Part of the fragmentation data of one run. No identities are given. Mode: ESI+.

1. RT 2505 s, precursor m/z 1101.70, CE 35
**top, > 60 %** 665.22
**high, 25–60 %** 1083.51 / 647.35
**mid, 5–25 %** 1043.41 / 892.39 / 891.43 / 607.26 / 486.25 / 485.32
**low, ≤ 5 %** 988.46 / 970.51 / 514.34 / 391.26 / 339.26

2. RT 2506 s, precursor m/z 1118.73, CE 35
**top, > 60 %** 1091.72
**high, 25–60 %** 1075.54 / 876.22
**mid, 5–25 %** 1089.63 / 996.37 / 975.81 / 783.97 / 686.32 / 596.30 / 355.19

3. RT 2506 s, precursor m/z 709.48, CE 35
**top, > 60 %** 597.54
**low, ≤ 5 %** 691.36 / 611.57 / 610.96 / 317.34

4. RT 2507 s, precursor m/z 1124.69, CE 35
**top, > 60 %** 1066.64 / 1065.69
**high, 25–60 %** 1106.63
**mid, 5–25 %** 1105.63 / 995.58 / 994.58
**low, ≤ 5 %** 1096.77 / 1038.63 / 1037.67

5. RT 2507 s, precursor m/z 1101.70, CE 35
**top, > 60 %** 665.24
**high, 25–60 %** 1083.53 / 647.38
**mid, 5–25 %** 1043.44 / 988.37 / 892.52 / 891.40 / 607.37 / 486.23 / 485.27 / 339.18
**low, ≤ 5 %** 859.20 / 632.42 / 514.38

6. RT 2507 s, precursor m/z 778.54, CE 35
**top, > 60 %** 666.44 / 500.28
**high, 25–60 %** 698.51
**mid, 5–25 %** 665.35 / 632.07 / 628.48 / 593.26 / 589.36 / 573.60 / 552.73 / 535.65 / 520.91 / 518.33 / 378.12

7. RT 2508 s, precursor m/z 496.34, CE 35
**top, > 60 %** 478.35
**high, 25–60 %** 184.11

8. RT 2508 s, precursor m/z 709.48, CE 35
**top, > 60 %** 597.51
**low, ≤ 5 %** 691.48 / 611.47

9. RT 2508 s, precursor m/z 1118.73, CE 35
**top, > 60 %** 1034.69 / 1008.59 / 910.33 / 648.42
**high, 25–60 %** 1090.78 / 1086.59 / 1075.22 / 1004.60 / 895.95 / 766.33 / 722.16 / 682.40 / 652.34
**mid, 5–25 %** 812.25

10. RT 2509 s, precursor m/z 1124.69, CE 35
**top, > 60 %** 1066.65 / 1065.69
**mid, 5–25 %** 1106.64 / 1105.66 / 995.55 / 994.59
**low, ≤ 5 %** 1096.73 / 1095.49 / 1067.62 / 1038.64 / 1037.64 / 864.57

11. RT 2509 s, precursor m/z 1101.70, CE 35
**top, > 60 %** 665.29
**high, 25–60 %** 1083.53 / 647.30
**mid, 5–25 %** 1043.43 / 970.48 / 892.47 / 891.53 / 607.32 / 486.28 / 485.27 / 339.15
**low, ≤ 5 %** 988.29 / 632.40 / 504.11

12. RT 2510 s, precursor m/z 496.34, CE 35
**top, > 60 %** 478.32
**high, 25–60 %** 184.10

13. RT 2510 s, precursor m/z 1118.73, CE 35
**top, > 60 %** 1090.69 / 1075.58 / 976.00 / 962.36
**high, 25–60 %** 1091.73 / 1073.62 / 963.23 / 895.56 / 768.47
**mid, 5–25 %** 1008.13 / 652.44

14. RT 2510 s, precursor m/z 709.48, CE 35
**top, > 60 %** 597.45
**low, ≤ 5 %** 691.57 / 690.72 / 611.34

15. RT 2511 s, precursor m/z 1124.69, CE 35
**top, > 60 %** 1066.60 / 1065.63
**mid, 5–25 %** 1106.60 / 1105.61 / 995.69 / 994.62
**low, ≤ 5 %** 1096.67 / 1095.57 / 1038.68 / 1037.62 / 898.61 / 863.51

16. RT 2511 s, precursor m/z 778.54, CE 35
**top, > 60 %** 518.24 / 500.37
**high, 25–60 %** 760.35 / 759.18 / 742.10 / 737.52 / 710.15 / 680.38 / 666.48 / 665.69 / 623.91 / 549.41
**mid, 5–25 %** 742.80 / 548.16

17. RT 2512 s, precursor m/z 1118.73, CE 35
**top, > 60 %** 1007.82 / 876.44
**high, 25–60 %** 1091.66 / 956.64 / 919.91 / 672.17
**mid, 5–25 %** 930.49 / 828.57 / 588.31 / 540.66 / 524.43 / 450.71

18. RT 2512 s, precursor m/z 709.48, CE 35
**top, > 60 %** 597.60
**mid, 5–25 %** 596.76
**low, ≤ 5 %** 691.38 / 638.31 / 611.57 / 579.63 / 561.59 / 471.17 / 254.39

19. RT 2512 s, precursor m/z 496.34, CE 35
**top, > 60 %** 478.32
**high, 25–60 %** 184.10

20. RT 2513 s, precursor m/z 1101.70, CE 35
**top, > 60 %** 665.25
**high, 25–60 %** 1083.50 / 647.35
**mid, 5–25 %** 1043.41 / 970.46 / 892.28 / 891.31 / 607.24 / 486.25 / 485.26 / 339.13
**low, ≤ 5 %** 1073.47 / 745.30 / 504.21

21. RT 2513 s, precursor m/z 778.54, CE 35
**top, > 60 %** 500.41
**high, 25–60 %** 760.06 / 666.71 / 595.66 / 549.39 / 518.31
**mid, 5–25 %** 742.98 / 680.25 / 615.23 / 588.36 / 553.72 / 498.11 / 281.35 / 222.97

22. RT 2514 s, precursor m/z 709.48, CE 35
**top, > 60 %** 597.45
**low, ≤ 5 %** 691.37 / 561.47 / 541.49 / 496.71 / 452.82

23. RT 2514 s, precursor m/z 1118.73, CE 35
**top, > 60 %** 1090.81 / 1019.66 / 985.64 / 971.99 / 951.90 / 912.21 / 877.67 / 722.59 / 694.22
**high, 25–60 %** 1100.77 / 690.44 / 666.07 / 645.55 / 586.79

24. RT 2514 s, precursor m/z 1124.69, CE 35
**top, > 60 %** 1066.62 / 1065.67
**mid, 5–25 %** 1106.61 / 1105.63 / 995.64 / 994.53
**low, ≤ 5 %** 1096.62 / 1095.61 / 1067.53 / 1038.62 / 864.56

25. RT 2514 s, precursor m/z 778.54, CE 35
**top, > 60 %** 518.25 / 500.29
**high, 25–60 %** 665.38
**mid, 5–25 %** 760.43 / 742.86 / 684.69 / 680.60 / 679.44 / 666.36 / 644.48 / 593.03 / 578.73 / 539.00 / 335.19

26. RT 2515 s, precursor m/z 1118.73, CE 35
**top, > 60 %** 1044.43 / 1005.54 / 809.49
**high, 25–60 %** 1091.93 / 1075.56 / 1008.83 / 871.76 / 632.21 / 524.39
**mid, 5–25 %** 877.87

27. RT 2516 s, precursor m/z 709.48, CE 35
**top, > 60 %** 597.44
**low, ≤ 5 %** 611.04

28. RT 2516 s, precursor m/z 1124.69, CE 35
**top, > 60 %** 1066.61 / 1065.62
**mid, 5–25 %** 1106.62 / 1105.65 / 995.59 / 994.55
**low, ≤ 5 %** 1096.66 / 1095.67 / 1038.67 / 1037.61 / 863.41

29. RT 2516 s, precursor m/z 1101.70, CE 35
**top, > 60 %** 665.24
**high, 25–60 %** 1083.63 / 647.25
**mid, 5–25 %** 1043.32 / 970.38 / 892.32 / 891.34 / 607.18 / 486.27 / 485.32 / 339.36
**low, ≤ 5 %** 745.26 / 632.22 / 598.31

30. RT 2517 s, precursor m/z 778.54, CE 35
**top, > 60 %** 500.17
**mid, 5–25 %** 760.50 / 722.40 / 665.64 / 623.41 / 612.48 / 595.83 / 593.57 / 518.47 / 514.98 / 500.81 / 414.35 / 387.39 / 355.27

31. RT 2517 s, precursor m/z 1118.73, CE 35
**top, > 60 %** 1089.87 / 989.10 / 971.69
**high, 25–60 %** 1075.74 / 816.43 / 763.29

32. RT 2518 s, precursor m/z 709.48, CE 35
**top, > 60 %** 597.53
**mid, 5–25 %** 596.43
**low, ≤ 5 %** 691.51 / 611.40 / 579.65

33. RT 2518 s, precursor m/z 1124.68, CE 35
**top, > 60 %** 1066.64 / 1065.63
**high, 25–60 %** 1106.59
**mid, 5–25 %** 1105.66 / 995.57 / 994.57
**low, ≤ 5 %** 1096.65 / 1038.70

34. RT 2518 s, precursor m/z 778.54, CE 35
**top, > 60 %** 518.45
**high, 25–60 %** 760.01 / 666.52 / 500.19
**mid, 5–25 %** 750.00 / 702.02 / 680.23 / 665.45 / 559.41 / 537.16 / 503.21 / 497.92 / 387.53 / 330.34

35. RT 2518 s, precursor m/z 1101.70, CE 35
**top, > 60 %** 665.24
**high, 25–60 %** 1083.50 / 647.27
**mid, 5–25 %** 1043.49 / 970.52 / 607.44 / 486.28 / 485.30
**low, ≤ 5 %** 1073.48 / 892.40 / 891.44 / 598.38 / 504.28 / 339.28

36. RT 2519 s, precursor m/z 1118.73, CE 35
**top, > 60 %** 1091.22 / 982.27
**high, 25–60 %** 1090.45 / 620.82 / 460.40
**mid, 5–25 %** 1008.59

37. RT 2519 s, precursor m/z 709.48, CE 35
**top, > 60 %** 597.42
**low, ≤ 5 %** 611.31

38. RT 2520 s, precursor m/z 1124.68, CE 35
**top, > 60 %** 1066.59 / 1065.63
**high, 25–60 %** 1106.66
**mid, 5–25 %** 1105.67 / 995.68 / 994.60
**low, ≤ 5 %** 1096.65 / 1095.66 / 1038.72 / 1037.72

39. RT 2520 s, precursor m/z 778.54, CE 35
**top, > 60 %** 500.30
**high, 25–60 %** 760.38 / 518.22
**mid, 5–25 %** 755.34 / 743.09 / 742.21 / 718.99 / 702.87 / 666.75 / 632.10 / 603.35 / 595.35 / 511.79 / 281.31

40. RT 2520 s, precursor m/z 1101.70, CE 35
**top, > 60 %** 665.30
**high, 25–60 %** 1083.53 / 647.28
**mid, 5–25 %** 1043.45 / 970.39 / 892.50 / 607.38 / 486.18 / 485.22
**low, ≤ 5 %** 988.51 / 891.40 / 504.36 / 372.24 / 339.27

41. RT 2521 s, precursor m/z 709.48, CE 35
**top, > 60 %** 597.58
**mid, 5–25 %** 691.28 / 596.90 / 453.20
**low, ≤ 5 %** 611.64 / 523.52 / 517.68 / 500.33

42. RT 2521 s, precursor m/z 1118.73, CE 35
**top, > 60 %** 1077.64 / 1074.75 / 962.65 / 932.60
**high, 25–60 %** 956.62 / 859.76 / 794.59 / 485.43
**mid, 5–25 %** 1100.75 / 1086.56 / 877.53 / 722.59 / 719.57 / 445.43

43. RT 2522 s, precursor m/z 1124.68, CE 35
**top, > 60 %** 1066.61 / 1065.64
**high, 25–60 %** 1106.68
**mid, 5–25 %** 1105.65 / 995.55 / 994.56
**low, ≤ 5 %** 1096.79 / 1095.67 / 1038.63 / 1037.69 / 863.52

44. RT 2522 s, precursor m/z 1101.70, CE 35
**top, > 60 %** 665.25
**high, 25–60 %** 1083.53 / 647.34
**mid, 5–25 %** 1043.40 / 970.44 / 892.47 / 891.36 / 607.30 / 486.29 / 485.33 / 339.18
**low, ≤ 5 %** 745.21 / 504.24 / 372.22

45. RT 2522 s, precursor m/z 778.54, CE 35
**top, > 60 %** 759.97 / 666.27 / 665.41 / 518.32 / 500.35
**high, 25–60 %** 741.75 / 681.95 / 666.92 / 632.57 / 614.65 / 545.48 / 281.29
**mid, 5–25 %** 504.18 / 436.02

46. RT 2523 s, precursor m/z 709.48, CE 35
**top, > 60 %** 597.48
**low, ≤ 5 %** 691.19 / 611.48

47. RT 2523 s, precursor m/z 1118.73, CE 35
**top, > 60 %** 1006.82 / 999.76
**high, 25–60 %** 1091.68 / 1063.95 / 962.54 / 822.72
**mid, 5–25 %** 557.38

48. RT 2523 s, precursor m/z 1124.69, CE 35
**top, > 60 %** 1066.65 / 1065.66
**mid, 5–25 %** 1106.60 / 1105.63 / 995.61 / 994.59
**low, ≤ 5 %** 1096.66 / 1095.56 / 1038.65 / 1037.61 / 898.57 / 864.57

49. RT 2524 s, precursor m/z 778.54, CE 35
**top, > 60 %** 500.26
**high, 25–60 %** 719.76 / 666.40 / 595.63
**mid, 5–25 %** 742.00 / 638.54 / 603.44 / 562.54 / 527.02 / 521.58 / 518.33 / 450.91 / 357.50 / 331.45

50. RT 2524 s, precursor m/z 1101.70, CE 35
**top, > 60 %** 665.30
**high, 25–60 %** 1083.57 / 647.35
**mid, 5–25 %** 1043.39 / 892.35 / 607.30 / 486.38 / 485.28 / 339.26
**low, ≤ 5 %** 988.41 / 970.52 / 891.41 / 619.28 / 504.12

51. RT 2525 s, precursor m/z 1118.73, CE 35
**top, > 60 %** 1091.81 / 1089.81 / 1008.16 / 963.01 / 809.27
**high, 25–60 %** 1007.47 / 524.28
**mid, 5–25 %** 1005.32 / 828.53 / 377.47

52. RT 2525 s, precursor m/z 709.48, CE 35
**top, > 60 %** 597.46
**mid, 5–25 %** 596.85
**low, ≤ 5 %** 691.50 / 611.39 / 579.40 / 561.50 / 317.22

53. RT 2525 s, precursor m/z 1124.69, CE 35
**top, > 60 %** 1066.65 / 1065.67
**mid, 5–25 %** 1106.59 / 1105.62 / 995.64 / 994.59
**low, ≤ 5 %** 1096.64 / 1095.59 / 1038.56 / 1037.65

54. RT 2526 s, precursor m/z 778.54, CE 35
**top, > 60 %** 666.47 / 518.34 / 500.42
**high, 25–60 %** 760.35 / 725.37 / 684.26 / 665.47 / 574.70 / 560.70
**mid, 5–25 %** 778.19 / 616.44 / 607.60 / 595.54 / 453.09

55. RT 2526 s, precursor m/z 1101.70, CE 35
**top, > 60 %** 665.24
**high, 25–60 %** 1083.60 / 647.30
**mid, 5–25 %** 1043.31 / 970.40 / 892.42 / 891.56 / 607.17 / 486.26 / 485.29 / 339.22
**low, ≤ 5 %** 988.48 / 632.18 / 504.35

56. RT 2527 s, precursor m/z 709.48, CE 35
**top, > 60 %** 597.60
**mid, 5–25 %** 596.95
**low, ≤ 5 %** 611.43 / 523.62

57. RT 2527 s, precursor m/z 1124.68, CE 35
**top, > 60 %** 1066.62
**high, 25–60 %** 1065.64
**mid, 5–25 %** 1106.77 / 1105.82 / 995.69
**low, ≤ 5 %** 1096.71 / 1095.63 / 1038.63 / 1037.67 / 994.62 / 864.50

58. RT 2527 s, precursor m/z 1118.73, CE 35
**top, > 60 %** 1023.43 / 1006.56 / 454.46
**high, 25–60 %** 877.63 / 652.23

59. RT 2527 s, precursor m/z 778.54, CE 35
**top, > 60 %** 518.35 / 500.31
**high, 25–60 %** 666.51
**mid, 5–25 %** 759.70 / 721.16 / 680.55 / 647.43 / 589.24 / 559.15 / 444.30 / 387.54 / 358.23 / 345.50 / 298.23

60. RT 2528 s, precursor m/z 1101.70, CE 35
**top, > 60 %** 665.18
**high, 25–60 %** 1083.58 / 647.32
**mid, 5–25 %** 1073.46 / 1043.52 / 988.44 / 892.43 / 891.39 / 607.26 / 486.28 / 485.30
**low, ≤ 5 %** 598.33 / 504.25 / 339.23

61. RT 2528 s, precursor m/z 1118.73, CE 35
**top, > 60 %** 1090.56 / 1028.12 / 1019.70 / 794.86 / 782.28
**high, 25–60 %** 1076.70 / 876.43
**mid, 5–25 %** 902.89

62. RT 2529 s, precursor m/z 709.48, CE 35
**top, > 60 %** 597.50
**low, ≤ 5 %** 691.34 / 690.61 / 611.44 / 523.29

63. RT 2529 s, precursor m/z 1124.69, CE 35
**top, > 60 %** 1066.63 / 1065.67
**high, 25–60 %** 1106.62
**mid, 5–25 %** 1105.62 / 995.68 / 994.53
**low, ≤ 5 %** 1096.66 / 1095.60 / 1067.64 / 1038.71 / 1037.63 / 864.43

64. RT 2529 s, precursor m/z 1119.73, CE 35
**top, > 60 %** 1091.75
**high, 25–60 %** 1008.73 / 906.78 / 877.32 / 722.59 / 432.34
**mid, 5–25 %** 1101.89 / 1089.92 / 978.80 / 966.51 / 962.43 / 763.66 / 655.71 / 503.06

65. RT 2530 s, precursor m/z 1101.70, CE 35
**top, > 60 %** 665.26
**high, 25–60 %** 1083.68 / 647.28
**mid, 5–25 %** 1043.44 / 891.46 / 607.31 / 504.36 / 486.26 / 485.30 / 339.26
**low, ≤ 5 %** 970.53 / 892.47 / 632.30 / 598.29

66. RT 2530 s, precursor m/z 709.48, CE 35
**top, > 60 %** 597.52
**mid, 5–25 %** 611.47

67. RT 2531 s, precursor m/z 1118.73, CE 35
**top, > 60 %** 1091.50 / 1035.68 / 1008.56 / 958.60
**high, 25–60 %** 747.56
**mid, 5–25 %** 1100.69 / 1089.63 / 783.68 / 476.17 / 414.39

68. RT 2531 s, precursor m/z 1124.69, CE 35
**top, > 60 %** 1066.61 / 1065.62
**high, 25–60 %** 1106.67
**mid, 5–25 %** 1105.72 / 995.71
**low, ≤ 5 %** 1096.60 / 1067.68 / 1038.75 / 1037.68 / 994.59

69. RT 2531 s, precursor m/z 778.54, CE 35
**top, > 60 %** 500.42
**mid, 5–25 %** 759.99 / 742.80 / 724.78 / 698.37 / 666.59 / 665.43 / 648.36 / 615.74 / 590.20 / 557.51 / 518.40 / 313.36 / 268.25

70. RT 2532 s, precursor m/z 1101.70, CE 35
**top, > 60 %** 665.26
**high, 25–60 %** 1083.59 / 647.23
**mid, 5–25 %** 1043.48 / 988.35 / 970.31 / 892.45 / 891.47 / 664.66 / 607.27 / 486.28 / 485.20 / 339.11
**low, ≤ 5 %** 745.31

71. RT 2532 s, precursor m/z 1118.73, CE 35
**top, > 60 %** 749.89
**high, 25–60 %** 1091.83 / 1074.55 / 1032.58 / 992.33 / 918.53 / 911.41 / 777.41 / 700.50 / 622.44
**mid, 5–25 %** 1075.98 / 837.29

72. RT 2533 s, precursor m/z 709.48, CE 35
**top, > 60 %** 597.48
**mid, 5–25 %** 611.58 / 541.30
**low, ≤ 5 %** 691.29 / 507.56 / 499.78 / 317.14

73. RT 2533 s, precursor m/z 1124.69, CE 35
**top, > 60 %** 1066.63 / 1065.66
**high, 25–60 %** 1106.68
**mid, 5–25 %** 1105.70 / 995.63 / 994.62
**low, ≤ 5 %** 1096.72 / 1095.67 / 1038.67 / 1037.66 / 898.57 / 863.50

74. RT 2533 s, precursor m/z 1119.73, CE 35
**top, > 60 %** 1092.70 / 1008.70 / 878.48 / 735.29
**high, 25–60 %** 1091.52 / 1089.64 / 985.81 / 963.34 / 948.43 / 833.63 / 786.69 / 783.65 / 686.49 / 491.78

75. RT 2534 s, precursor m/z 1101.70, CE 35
**top, > 60 %** 665.24
**high, 25–60 %** 647.24
**mid, 5–25 %** 1083.56 / 1043.48 / 892.41 / 891.25 / 607.21 / 486.29 / 485.31
**low, ≤ 5 %** 1073.56 / 970.31 / 504.25 / 372.20 / 339.23

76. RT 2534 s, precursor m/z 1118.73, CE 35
**top, > 60 %** 1008.67 / 948.59 / 868.66 / 565.60
**high, 25–60 %** 1101.73 / 1089.61 / 1086.69 / 426.96
**mid, 5–25 %** 1091.53 / 978.32

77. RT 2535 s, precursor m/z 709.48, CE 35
**top, > 60 %** 597.50
**low, ≤ 5 %** 691.52 / 611.25

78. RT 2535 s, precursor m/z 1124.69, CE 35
**top, > 60 %** 1066.62 / 1065.60
**mid, 5–25 %** 1106.66 / 1105.70 / 995.71 / 994.54
**low, ≤ 5 %** 1096.80 / 1095.62 / 1038.69 / 1037.68

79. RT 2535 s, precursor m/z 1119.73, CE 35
**top, > 60 %** 1092.82 / 1091.79
**high, 25–60 %** 994.62 / 958.51 / 948.72 / 811.04 / 806.76 / 634.44 / 602.51 / 472.59
**mid, 5–25 %** 1075.85 / 1061.69 / 1005.49 / 575.61

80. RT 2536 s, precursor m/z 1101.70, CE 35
**top, > 60 %** 665.24
**high, 25–60 %** 1083.52 / 647.28
**mid, 5–25 %** 1043.44 / 970.40 / 892.41 / 891.41 / 607.31 / 486.26 / 485.27
**low, ≤ 5 %** 988.52 / 745.38 / 536.23 / 339.26

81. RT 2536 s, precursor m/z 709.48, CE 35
**top, > 60 %** 597.51
**mid, 5–25 %** 596.87
**low, ≤ 5 %** 691.31 / 611.53 / 579.39

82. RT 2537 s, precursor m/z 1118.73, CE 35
**top, > 60 %** 1091.88 / 783.80
**high, 25–60 %** 999.49 / 519.61 / 470.40
**mid, 5–25 %** 1074.06 / 738.53 / 685.78 / 639.42

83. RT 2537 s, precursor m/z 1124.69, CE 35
**top, > 60 %** 1066.64
**high, 25–60 %** 1106.62 / 1065.63
**mid, 5–25 %** 1105.80 / 995.61
**low, ≤ 5 %** 1096.65 / 1038.55 / 994.57

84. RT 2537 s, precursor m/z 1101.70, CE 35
**top, > 60 %** 665.27
**high, 25–60 %** 1083.58 / 647.26
**mid, 5–25 %** 1043.44 / 892.42 / 891.45 / 607.25 / 486.32 / 485.26
**low, ≤ 5 %** 970.45 / 598.38 / 514.21 / 504.17 / 339.22

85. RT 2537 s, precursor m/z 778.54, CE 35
**top, > 60 %** 518.46 / 500.30
**high, 25–60 %** 666.49 / 665.57
**mid, 5–25 %** 761.39 / 760.07 / 759.27 / 699.24 / 696.89 / 680.37 / 554.50 / 543.29 / 370.96 / 281.25

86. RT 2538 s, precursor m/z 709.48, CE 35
**top, > 60 %** 597.51
**mid, 5–25 %** 691.44 / 611.52 / 596.31
**low, ≤ 5 %** 690.33 / 629.55 / 614.63 / 579.43 / 575.48 / 561.49 / 541.21 / 471.06 / 452.50 / 449.23

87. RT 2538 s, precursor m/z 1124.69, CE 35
**top, > 60 %** 1066.61 / 1065.63
**mid, 5–25 %** 1106.61 / 1105.66 / 995.61 / 994.56
**low, ≤ 5 %** 1096.73 / 1095.68 / 1038.80 / 1037.75

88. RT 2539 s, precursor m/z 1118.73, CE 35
**top, > 60 %** 1091.93
**high, 25–60 %** 1074.27
**mid, 5–25 %** 1090.31 / 1089.34 / 1087.01 / 988.50 / 978.55 / 565.26 / 499.40

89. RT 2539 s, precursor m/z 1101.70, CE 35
**top, > 60 %** 665.32
**high, 25–60 %** 1083.66 / 647.31
**mid, 5–25 %** 1043.57 / 970.42 / 891.49 / 607.26 / 486.32 / 485.26 / 339.16
**low, ≤ 5 %** 892.38 / 875.15 / 745.34 / 504.29

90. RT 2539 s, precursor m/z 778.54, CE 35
**top, > 60 %** 736.74 / 719.45 / 500.06
**high, 25–60 %** 760.56 / 759.65 / 758.53 / 666.27 / 574.93 / 574.10 / 553.24 / 500.83 / 342.15 / 283.38
**mid, 5–25 %** 503.98

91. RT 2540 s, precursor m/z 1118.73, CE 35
**top, > 60 %** 1091.68 / 1090.00 / 775.87
**high, 25–60 %** 1030.41 / 990.13 / 947.85 / 914.81 / 910.82 / 524.59
**mid, 5–25 %** 1081.77 / 976.50 / 719.75 / 609.17 / 502.34
